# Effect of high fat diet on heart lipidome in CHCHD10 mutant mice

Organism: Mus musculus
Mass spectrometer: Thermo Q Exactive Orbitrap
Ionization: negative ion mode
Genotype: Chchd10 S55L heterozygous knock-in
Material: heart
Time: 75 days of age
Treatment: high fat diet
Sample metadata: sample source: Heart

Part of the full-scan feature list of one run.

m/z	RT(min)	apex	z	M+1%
693.4718	14.78	5.8e4	1	53
782.4986	14.80	5.2e5	1	45
901.5070	14.80	4.2e5	-	-
918.4973	14.80	1.4e5	1	55
969.4920	14.80	1.0e5	-	-
968.5641	14.80	6.9e4	1	57
986.4826	14.80	5.2e4	-	-
963.4768	14.80	5.2e4	-	-
891.4800	14.80	4.8e4	1	45
900.5767	14.82	4.6e5	1	50
836.5477	14.82	3.0e5	1	51
748.5141	14.82	1.5e5	1	42
557.4574	14.82	6.4e4	-	-
1122.5121	14.82	5.5e4	1	70
1071.5109	14.84	7.9e4	1	56
907.5348	14.84	5.2e4	-	-
910.5559	14.86	1.4e5	1	37
976.5048	14.86	1.0e5	1	41
935.5370	14.88	4.9e5	1	53
980.5182	14.88	2.7e5	1	56
908.5186	14.88	2.5e5	1	32
790.5403	14.88	2.3e5	1	69
1003.5241	14.88	2.1e5	1	45
1054.5238	14.88	1.9e5	1	64
903.5344	14.88	1.4e5	1	59
1002.5098	14.88	1.3e5	-	-
964.5402	14.88	9.3e4	-	-
850.6290	14.88	9.0e4	-	-
1038.5039	14.88	8.7e4	1	54
971.5244	14.88	6.7e4	-	-
934.5220	14.89	2.8e5	-	-
1048.5057	14.89	1.6e5	1	57
998.4906	14.89	1.2e5	1	62
1064.4809	14.89	7.7e4	1	88
991.6400	14.89	6.3e4	1	75
212.6428	14.91	9.7e4	-	-
720.4907	14.91	8.3e4	-	-
996.4942	14.91	8.0e4	1	93
1037.4916	14.91	7.4e4	-	-
902.5319	14.93	2.9e5	-	-
970.5214	14.93	1.2e5	-	-
695.4654	14.93	1.2e5	-	-
1116.4927	14.93	7.0e4	1	90
830.4958	14.95	9.4e4	-	-
854.5723	14.97	1.4e5	-	-
910.5137	14.97	8.6e4	1	61
927.5222	14.99	4.1e5	1	62
719.4874	14.99	1.7e5	-	-
944.5111	14.99	1.2e5	1	50
995.5052	14.99	1.1e5	-	-
696.4694	14.99	6.5e4	-	-
965.5343	14.99	5.9e4	1	77
807.5032	14.99	5.6e4	-	-
989.4914	14.99	5.4e4	-	-
893.5664	15.01	1.0e5	1	55
895.5339	15.01	8.7e4	-	-
1592.0682	15.03	2.2e5	1	102
944.5632	15.03	2.1e5	1	57
710.4773	15.03	7.6e4	1	43
808.5499	15.05	8.2e4	1	57
1012.5508	15.05	6.3e4	1	64
884.4848	15.07	2.1e5	-	-
892.5312	15.07	1.2e5	1	47
873.4926	15.07	1.1e5	-	-
786.5686	15.07	9.9e4	-	-
935.4414	15.07	5.8e4	1	88
1574.0214	15.09	2.0e5	1	112
845.4705	15.09	1.2e5	-	-
650.9491	15.09	8.1e4	1	47
933.4502	15.09	6.9e4	-	-
1002.4268	15.09	5.4e4	-	-
866.5469	15.09	5.4e4	-	-
931.4388	15.09	5.1e4	-	-
849.5046	15.11	2.0e5	-	-
870.4695	15.11	1.9e5	-	-
990.4685	15.11	1.8e5	1	50
984.4537	15.11	1.3e5	1	74
887.4614	15.11	5.5e4	-	-
888.4629	15.11	5.4e4	-	-
922.4833	15.13	5.8e5	1	52
526.4476	15.13	3.9e5	1	48
543.4379	15.13	3.5e5	1	50
916.4660	15.13	2.2e5	1	62
939.4729	15.13	1.9e5	1	59
802.5504	15.13	1.9e5	1	24
846.4650	15.13	1.2e5	1	41
938.4575	15.13	1.0e5	-	-
906.4667	15.13	1.0e5	1	56
912.4538	15.13	8.7e4	1	72
1596.0004	15.13	8.2e4	1	103
1007.4597	15.13	8.1e4	1	57
1052.4405	15.13	7.5e4	1	62
956.4617	15.13	7.4e4	1	42
973.4424	15.13	6.9e4	1	98
900.4899	15.13	6.4e4	-	-
764.5233	15.13	6.2e4	1	45
1001.4389	15.13	5.7e4	-	-
1045.4228	15.13	5.3e4	1	62
594.4346	15.13	5.2e4	-	-
1058.4581	15.13	4.9e4	-	-
844.4667	15.15	2.3e5	-	-
516.4185	15.15	1.4e5	1	34
885.4861	15.15	1.2e5	1	26
869.5280	15.15	9.6e4	1	31
934.4400	15.15	9.4e4	-	-
932.4410	15.15	7.7e4	-	-
837.4913	15.15	7.4e4	-	-
1475.0603	15.15	6.3e4	1	114
673.5253	15.15	5.2e4	-	-
765.5767	15.17	1.9e5	1	48
758.4982	15.19	3.6e5	1	53
812.4854	15.19	8.7e4	-	-
723.5216	15.19	6.2e4	1	50
832.5140	15.21	2.6e5	-	-
750.5402	15.21	1.1e5	1	50
795.5184	15.24	2.5e5	1	51
804.4811	15.26	1.3e5	1	58
1398.8105	15.26	1.3e5	1	80
821.4715	15.26	5.6e4	-	-
863.5072	15.26	5.1e4	-	-
1568.0699	15.28	1.3e5	1	99
1047.5113	15.28	8.0e4	-	-
848.5457	15.28	7.1e4	-	-
806.4960	15.28	7.0e4	-	-
1046.4966	15.28	4.9e4	-	-
340.2029	15.28	4.9e4	-	-
979.5239	15.30	2.0e5	1	67
1024.5052	15.30	1.6e5	1	60
946.5218	15.30	1.3e5	1	49
952.5081	15.30	8.7e4	1	57
1092.4929	15.30	7.8e4	1	59
1085.4740	15.30	5.0e4	-	-
911.5370	15.32	5.1e5	1	50
910.5210	15.32	2.9e5	-	-
900.5762	15.32	2.4e5	1	49
1030.5232	15.32	1.5e5	1	81
978.5086	15.32	1.5e5	-	-
901.5089	15.32	1.1e5	1	53
973.4998	15.32	9.4e4	-	-
870.5858	15.32	8.6e4	-	-
1041.4910	15.32	6.5e4	-	-
294.1788	15.32	6.1e4	-	-
767.5428	15.34	2.1e5	1	32
941.5370	15.34	1.0e5	-	-
971.4940	15.34	8.3e4	-	-
967.6387	15.34	8.1e4	1	93
975.4933	15.34	8.0e4	-	-
812.5230	15.34	7.5e4	-	-
969.4940	15.34	7.1e4	-	-
1040.4799	15.34	5.7e4	-	-
977.4944	15.34	4.9e4	-	-
784.5137	15.36	3.9e5	1	51
823.5506	15.36	3.4e5	-	-
858.5652	15.36	1.6e5	1	55
940.5390	15.36	1.1e5	-	-
846.5600	15.36	5.5e4	-	-
206.5200	15.36	5.5e4	-	-
956.5181	15.38	3.4e5	1	67
827.1928	15.38	5.7e4	-	-
948.5210	15.38	5.7e4	-	-
825.9473	15.38	5.1e4	-	-
766.5378	15.40	3.9e5	-	-
878.5309	15.40	3.6e5	1	46
964.5399	15.40	3.2e5	1	33
206.6424	15.40	1.5e5	2	31
886.5154	15.40	1.5e5	1	59
972.4919	15.40	1.3e5	-	-
981.5259	15.40	9.7e4	-	-
206.8930	15.40	8.1e4	2	23
1032.5329	15.40	8.0e4	-	-
976.4911	15.40	7.2e4	-	-
1098.5105	15.40	5.0e4	-	-
820.5112	15.42	1.7e5	-	-
828.4810	15.42	1.7e5	1	43
974.4906	15.42	1.6e5	-	-
828.4987	15.42	1.3e5	-	-
1013.4947	15.42	1.1e5	1	81
1042.4814	15.42	7.4e4	1	64
954.5064	15.42	5.1e4	-	-
760.4922	15.44	6.0e5	1	51
790.5391	15.44	9.0e4	1	49
942.5416	15.44	8.1e4	1	50
1598.0847	15.44	5.5e4	1	86
309.1705	15.44	5.5e4	-	-
242.1758	15.44	5.0e4	-	-
913.5413	15.46	2.6e5	1	36
774.5068	15.46	5.8e4	-	-
812.5477	15.48	2.2e5	1	55
927.5333	15.48	1.5e5	1	74
868.5299	15.48	1.2e5	1	45
927.5952	15.48	9.5e4	-	-
1527.0631	15.52	3.1e5	1	88
686.4766	15.52	1.5e5	1	35
836.5234	15.52	8.2e4	1	56
1575.0697	15.52	8.1e4	1	98
1595.0493	15.52	7.9e4	1	87
886.4324	15.52	7.2e4	-	-
926.5913	15.54	1.2e5	-	-
909.5506	15.54	9.9e4	-	-
865.4600	15.54	6.9e4	1	24
844.4208	15.54	6.6e4	-	-
871.4485	15.54	6.5e4	-	-
695.9951	15.54	6.3e4	-	-
881.4777	15.55	3.4e5	1	51
875.4601	15.55	1.9e5	1	35
803.4616	15.55	1.6e5	1	52
1492.0121	15.55	1.3e5	1	84
843.4799	15.55	1.2e5	1	46
845.4261	15.55	8.5e4	-	-
949.4649	15.55	7.7e4	1	65
943.4469	15.55	7.5e4	1	51
1068.6688	15.55	7.5e4	1	70
830.4807	15.57	4.6e5	1	51
718.4819	15.57	4.4e5	1	40
898.4656	15.57	1.1e5	1	47
829.4640	15.57	1.0e5	-	-
1513.9938	15.57	6.4e4	1	80
780.5514	15.57	6.2e4	1	39
897.4545	15.57	6.2e4	-	-
759.5653	15.57	5.2e4	-	-
966.4537	15.57	4.9e4	-	-
792.5187	15.59	1.3e5	1	43
312.1719	15.59	6.4e4	-	-
786.4718	15.59	5.0e4	1	53
831.5477	15.61	7.6e4	-	-
839.5056	15.63	1.7e5	1	45
1165.6902	15.63	1.1e5	1	84
969.5637	15.63	9.5e4	-	-
953.5403	15.63	9.4e4	1	50
838.5611	15.65	2.1e5	1	45
1263.7160	15.65	1.6e5	-	-
939.5264	15.65	1.3e5	-	-
749.5229	15.65	9.2e4	1	26
939.9944	15.65	6.7e4	-	-
907.4926	15.65	5.7e4	1	51
1331.6999	15.65	5.7e4	1	68
1264.7164	15.67	2.1e5	1	60
832.5486	15.67	1.3e5	1	53
910.5595	15.67	8.6e4	-	-
1316.7146	15.67	7.5e4	1	34
880.5094	15.67	6.2e4	1	56
812.5232	15.69	6.1e5	1	50
1247.7239	15.69	5.3e5	1	63
860.5821	15.69	1.1e5	1	46
931.4950	15.69	1.1e5	2	107
326.1875	15.69	7.1e4	-	-
748.4916	15.69	6.2e4	1	68
712.4927	15.71	5.7e5	1	45
602.4824	15.71	1.5e5	1	40
248.9217	15.71	7.2e4	-	-
970.5720	15.71	6.3e4	1	63
1237.6957	15.71	5.5e4	1	68
1315.7122	15.73	1.1e5	-	-
966.4687	15.73	7.4e4	1	70
265.1476	15.73	7.1e4	-	-
602.8915	15.73	6.9e4	-	-
780.4799	15.73	6.8e4	1	67
922.4798	15.73	5.9e4	-	-
843.5102	15.75	3.4e5	-	-
808.5142	15.75	2.9e5	1	47
860.4945	15.75	1.6e5	1	46
820.4678	15.75	1.1e5	-	-
811.4994	15.75	9.3e4	-	-
851.5189	15.75	7.9e4	1	61
1526.0198	15.75	6.8e4	1	94
895.4792	15.75	6.5e4	-	-
1535.1053	15.75	5.0e4	1	122
847.4861	15.77	3.7e5	1	52
838.5196	15.77	3.2e5	1	44
231.9315	15.77	3.1e5	-	-
1517.0563	15.77	1.6e5	1	81
825.5046	15.77	1.6e5	1	24
892.4662	15.77	1.5e5	1	39
791.4978	15.77	1.2e5	-	-
911.4974	15.77	1.2e5	1	37
915.4722	15.77	1.1e5	-	-
846.4701	15.77	1.1e5	-	-
634.8812	15.77	9.3e4	1	43
1552.0522	15.77	6.6e4	1	61
1544.0677	15.77	6.6e4	1	72
822.4660	15.77	5.5e4	-	-
910.4383	15.77	5.1e4	1	31
902.5919	15.79	3.4e5	1	59
898.4855	15.79	2.9e5	1	49
821.5294	15.79	2.7e5	1	59
837.4929	15.79	1.5e5	-	-
1508.0895	15.79	1.3e5	1	63
1539.0381	15.79	1.0e5	1	92
914.4595	15.79	8.0e4	-	-
960.4530	15.79	6.8e4	1	77
1561.0188	15.79	6.7e4	1	63
882.4662	15.79	6.1e4	-	-
784.5493	15.79	5.8e4	-	-
949.4413	15.79	5.5e4	1	77
859.4847	15.79	5.5e4	-	-
340.2029	15.79	5.4e4	-	-
928.4878	15.79	5.2e4	-	-
844.5135	15.81	1.5e5	-	-
868.5334	15.81	1.0e5	-	-
905.4816	15.81	9.8e4	1	47
688.4581	15.81	8.0e4	-	-
1528.0835	15.81	7.0e4	1	97
950.5851	15.81	6.7e4	1	53
1585.1174	15.81	5.6e4	1	88
821.4708	15.81	4.9e4	-	-
890.5535	15.83	1.1e5	-	-
873.4997	15.83	9.1e4	1	47
1221.7472	15.85	3.7e5	1	70
795.5588	15.85	2.2e5	1	40
858.5126	15.85	2.2e5	-	-
1012.5495	15.85	1.4e5	1	48
909.5137	15.85	1.2e5	-	-
768.5397	15.85	1.1e5	1	44
961.5503	15.85	1.0e5	-	-
1006.5342	15.85	6.8e4	-	-
928.5447	15.85	6.6e4	-	-
960.5370	15.85	5.6e4	-	-
836.5360	15.85	5.6e4	-	-
766.5025	15.85	5.2e4	1	67
893.5668	15.87	3.2e5	-	-
856.5083	15.87	1.9e5	1	62
866.5473	15.87	1.2e5	-	-
1029.5389	15.87	5.1e4	-	-
347.0394	15.87	5.0e4	-	-
820.5502	15.87	5.0e4	-	-
944.5634	15.89	5.0e5	1	65
834.5295	15.89	3.1e5	-	-
778.5690	15.89	2.9e5	1	38
1566.9639	15.89	8.4e4	-	-
732.5643	15.89	7.0e4	-	-
235.9259	15.89	6.5e4	-	-
924.5600	15.89	5.9e4	-	-
952.5288	15.89	5.7e4	-	-
1273.7397	15.89	5.7e4	-	-
880.5894	15.89	5.4e4	-	-
1002.5513	15.91	1.5e5	-	-
806.5352	15.91	1.1e5	1	70
1594.0841	15.91	7.6e4	-	-
970.5185	15.91	7.3e4	-	-
895.5860	15.91	7.0e4	-	-
924.4976	15.91	5.2e4	-	-
986.5353	15.93	5.2e5	1	47
935.5342	15.93	4.1e5	1	63
908.5199	15.93	1.8e5	-	-
1560.1049	15.93	1.6e5	1	65
1579.0910	15.93	1.0e5	1	84
1048.5047	15.93	9.7e4	1	76
1568.0644	15.93	9.6e4	-	-
1054.5238	15.93	8.2e4	-	-
1596.0920	15.93	5.1e4	-	-
869.5564	15.94	5.1e5	1	40
736.4932	15.94	4.8e5	1	37
797.5358	15.94	2.5e5	1	42
1002.5065	15.94	1.2e5	1	99
910.5183	15.94	1.1e5	-	-
650.9493	15.94	7.5e4	-	-
293.1758	15.96	3.3e5	-	-
998.4903	15.96	2.1e5	-	-
1056.5424	15.96	7.2e4	-	-
796.5141	15.98	1.3e5	-	-
980.5173	16.00	4.6e5	1	59
850.9102	16.00	9.9e4	-	-
212.6427	16.02	5.7e5	-	-
934.5226	16.02	5.1e5	-	-
902.5313	16.02	4.4e5	1	45
760.4930	16.02	3.4e5	1	51
814.5609	16.02	3.3e5	-	-
847.5336	16.02	3.0e5	1	65
212.8935	16.02	2.3e5	-	-
964.5413	16.02	1.9e5	-	-
849.9240	16.02	1.8e5	2	156
747.5659	16.02	1.8e5	-	-
834.5661	16.02	1.8e5	1	44
996.4905	16.02	1.6e5	1	76
999.4943	16.02	1.4e5	-	-
1208.7623	16.02	1.2e5	-	-
766.5386	16.04	1.1e5	-	-
921.5620	16.06	2.4e5	-	-
850.6936	16.06	2.2e5	-	-
1037.4938	16.06	1.4e5	-	-
212.5197	16.06	1.3e5	-	-
559.4728	16.06	1.1e5	-	-
219.0141	16.10	1.9e5	-	-
991.6391	16.10	1.2e5	-	-
733.5032	16.10	1.1e5	1	49
294.1789	16.10	8.2e4	-	-
808.5352	16.12	5.2e5	1	42
812.5239	16.12	2.3e5	-	-
1000.4908	16.12	1.2e5	-	-
988.5426	16.12	9.4e4	-	-
894.5506	16.14	2.3e5	1	56
982.5249	16.14	9.6e4	-	-
212.7682	16.14	8.9e4	-	-
951.2339	16.14	8.2e4	-	-
799.5498	16.18	4.8e5	-	-
1544.0683	16.18	3.8e5	1	93
1572.1090	16.18	1.0e5	1	74
813.5269	16.18	9.3e4	-	-
937.5423	16.18	9.3e4	-	-
802.5571	16.18	8.2e4	-	-
